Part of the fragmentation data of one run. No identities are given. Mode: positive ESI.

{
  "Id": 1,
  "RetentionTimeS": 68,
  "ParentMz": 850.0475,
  "masses": [429.020, 808.007, 809.011, 850.053],
  "heights": [39, 999, 163, 123]
}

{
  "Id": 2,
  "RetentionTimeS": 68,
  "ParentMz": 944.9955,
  "masses": [280.082, 424.992, 432.883, 945.007],
  "heights": [326, 561, 353, 999]
}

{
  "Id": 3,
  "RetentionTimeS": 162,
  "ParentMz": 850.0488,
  "masses": [404.842, 808.002, 809.013, 809.999, 850.044],
  "heights": [41, 999, 154, 42, 122]
}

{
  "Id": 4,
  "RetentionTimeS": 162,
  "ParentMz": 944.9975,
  "masses": [734.586, 944.984],
  "heights": [320, 999]
}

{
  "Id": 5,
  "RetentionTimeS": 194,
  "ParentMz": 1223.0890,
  "masses": [226.026, 241.144, 279.090, 301.073, 302.075, 303.068, 335.114, 943.954, 944.000, 1077.615],
  "heights": [51, 44, 65, 999, 222, 158, 48, 45, 46, 43]
}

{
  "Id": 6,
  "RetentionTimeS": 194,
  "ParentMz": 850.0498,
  "masses": [301.068, 302.077, 303.066, 323.049, 655.981, 808.002, 809.002],
  "heights": [132, 66, 59, 50, 50, 999, 152]
}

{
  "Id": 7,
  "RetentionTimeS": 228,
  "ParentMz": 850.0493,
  "masses": [571.844, 586.988, 808.000, 809.004, 850.050],
  "heights": [37, 54, 999, 205, 100]
}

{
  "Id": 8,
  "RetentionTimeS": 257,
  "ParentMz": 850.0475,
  "masses": [108.043, 116.069, 269.145, 527.948, 543.966, 552.904, 807.416, 808.010, 809.003, 810.001],
  "heights": [47, 45, 43, 43, 46, 58, 52, 999, 157, 80]
}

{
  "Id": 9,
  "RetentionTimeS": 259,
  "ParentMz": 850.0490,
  "masses": [497.265, 808.000, 809.019, 810.021],
  "heights": [37, 999, 240, 50]
}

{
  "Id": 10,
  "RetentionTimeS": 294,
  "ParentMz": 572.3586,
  "masses": [121.099, 133.100, 136.075, 137.078, 145.101, 147.117, 159.116, 161.095, 161.129, 165.057, 173.132, 175.151, 181.101, 182.083, 183.085, 187.148, 189.127, 199.150, 201.129, 211.150, 213.166, 218.118, 227.146, 243.177, 264.143, 319.244, 320.247, 335.239, 337.251, 338.254, 339.264, 355.262, 356.271, 490.332, 518.323, 536.331],
  "heights": [28, 39, 336, 47, 29, 31, 44, 34, 68, 216, 58, 45, 29, 999, 151, 30, 49, 56, 38, 70, 31, 34, 42, 42, 32, 96, 32, 29, 297, 65, 29, 89, 36, 28, 69, 104]
}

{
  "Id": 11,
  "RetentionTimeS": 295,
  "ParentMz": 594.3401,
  "masses": [151.035, 162.138, 180.080, 181.097, 189.173, 204.062, 338.252, 413.276, 498.891, 553.524, 594.339],
  "heights": [48, 51, 45, 59, 65, 220, 46, 147, 49, 48, 999]
}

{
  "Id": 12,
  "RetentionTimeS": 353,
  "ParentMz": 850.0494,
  "masses": [202.108, 279.135, 280.842, 319.219, 341.207, 365.270, 808.004, 808.988, 809.049, 850.049],
  "heights": [54, 91, 71, 56, 83, 48, 999, 140, 49, 171]
}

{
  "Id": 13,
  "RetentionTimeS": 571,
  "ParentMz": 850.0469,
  "masses": [109.070, 110.073, 123.042, 127.042, 137.059, 139.044, 184.054, 185.086, 193.083, 207.101, 223.090, 229.139, 239.098, 303.085, 309.167, 310.227, 313.181, 325.169, 329.161, 429.081, 807.997, 809.013],
  "heights": [59, 54, 120, 56, 63, 65, 52, 68, 57, 52, 58, 59, 62, 58, 54, 54, 55, 58, 55, 62, 999, 205]
}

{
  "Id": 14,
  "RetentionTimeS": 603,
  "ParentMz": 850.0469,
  "masses": [86.095, 115.078, 123.041, 137.058, 164.082, 211.088, 235.205, 237.106, 253.100, 269.142, 283.110, 324.151, 353.166, 377.002, 385.186, 437.219, 478.236, 564.383, 676.981, 807.999, 809.007, 809.993, 847.644],
  "heights": [61, 61, 142, 57, 94, 58, 75, 54, 74, 65, 63, 59, 66, 65, 58, 66, 56, 74, 55, 999, 325, 74, 78]
}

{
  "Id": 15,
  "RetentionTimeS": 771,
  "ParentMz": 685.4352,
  "masses": [123.041, 137.056, 158.963, 179.178, 181.084, 189.048, 192.084, 195.097, 237.105, 249.114, 253.109, 255.084, 255.119, 256.128, 266.117, 313.190, 326.176, 329.146, 343.178, 366.161, 371.212, 379.183, 383.206, 683.374, 683.543, 685.439],
  "heights": [73, 134, 45, 40, 123, 40, 39, 51, 51, 40, 110, 59, 95, 92, 59, 44, 49, 62, 45, 39, 44, 38, 41, 39, 38, 999]
}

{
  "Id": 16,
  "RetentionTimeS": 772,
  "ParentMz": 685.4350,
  "masses": [123.042, 133.980, 137.060, 153.050, 156.076, 161.019, 163.075, 177.014, 179.105, 181.084, 195.100, 197.079, 209.081, 223.100, 226.956, 237.107, 251.125, 255.117, 263.093, 279.977, 281.147, 305.170, 307.063, 323.230, 327.182, 339.169, 387.191, 401.206, 409.194, 483.260, 497.267, 685.438],
  "heights": [84, 32, 106, 37, 45, 42, 45, 34, 30, 173, 38, 50, 72, 38, 31, 42, 53, 39, 32, 39, 33, 34, 42, 31, 45, 32, 34, 32, 30, 44, 31, 999]
}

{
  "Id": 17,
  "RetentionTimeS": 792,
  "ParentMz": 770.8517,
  "masses": [148.011, 158.966, 174.941, 226.949, 227.957, 228.957, 242.923, 243.948, 264.251, 293.133, 294.940, 343.191, 362.927, 430.913, 431.924, 434.235, 498.908, 634.870, 702.866],
  "heights": [56, 78, 48, 999, 49, 50, 41, 41, 43, 48, 181, 48, 281, 357, 47, 52, 67, 83, 43]
}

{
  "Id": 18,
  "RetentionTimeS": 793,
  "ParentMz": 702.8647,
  "masses": [90.975, 158.963, 159.973, 226.952, 227.953, 228.953, 294.938, 360.961, 362.926, 363.927, 430.921],
  "heights": [28, 165, 26, 999, 88, 43, 103, 22, 100, 29, 72]
}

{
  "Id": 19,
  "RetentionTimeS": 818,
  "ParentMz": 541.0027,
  "masses": [95.010, 139.039, 150.061, 151.985, 170.969, 186.990, 202.966, 261.935, 267.914, 302.136, 312.971, 344.877, 357.258, 368.973, 380.708, 404.490, 424.482, 424.981, 433.470, 433.500, 442.513, 447.011, 451.492, 451.982, 470.494, 480.486, 480.986, 489.489, 489.976, 498.501, 500.998, 507.489, 523.355, 523.537],
  "heights": [65, 40, 40, 40, 35, 49, 38, 39, 46, 40, 55, 42, 42, 41, 38, 40, 152, 150, 42, 41, 63, 38, 65, 97, 65, 999, 125, 129, 35, 140, 61, 78, 55, 37]
}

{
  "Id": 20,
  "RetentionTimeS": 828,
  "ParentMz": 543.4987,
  "masses": [95.010, 186.988, 259.989, 303.852, 322.004, 330.970, 331.923, 336.939, 357.956, 377.980, 414.468, 424.474, 424.978, 433.477, 433.988, 434.989, 442.482, 442.990, 473.502, 480.484, 480.985, 481.470, 489.484, 489.525, 498.487, 503.018, 507.498],
  "heights": [102, 56, 66, 61, 57, 56, 52, 56, 52, 61, 65, 320, 135, 65, 53, 68, 95, 78, 61, 999, 269, 71, 63, 69, 55, 52, 203]
}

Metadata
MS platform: maXis
Preparation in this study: Synthetic standards diluted 1 in 50 and analysed by LC-MS/MS on a Bruker maXis instrument.
Run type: standard
Method: Bruker maXis, 1 in 50 dilution
Material: muricholic acid conjugated with tyrosine
Study: Amino Acid Conjugate Bile Acids
Keywords: bile acid
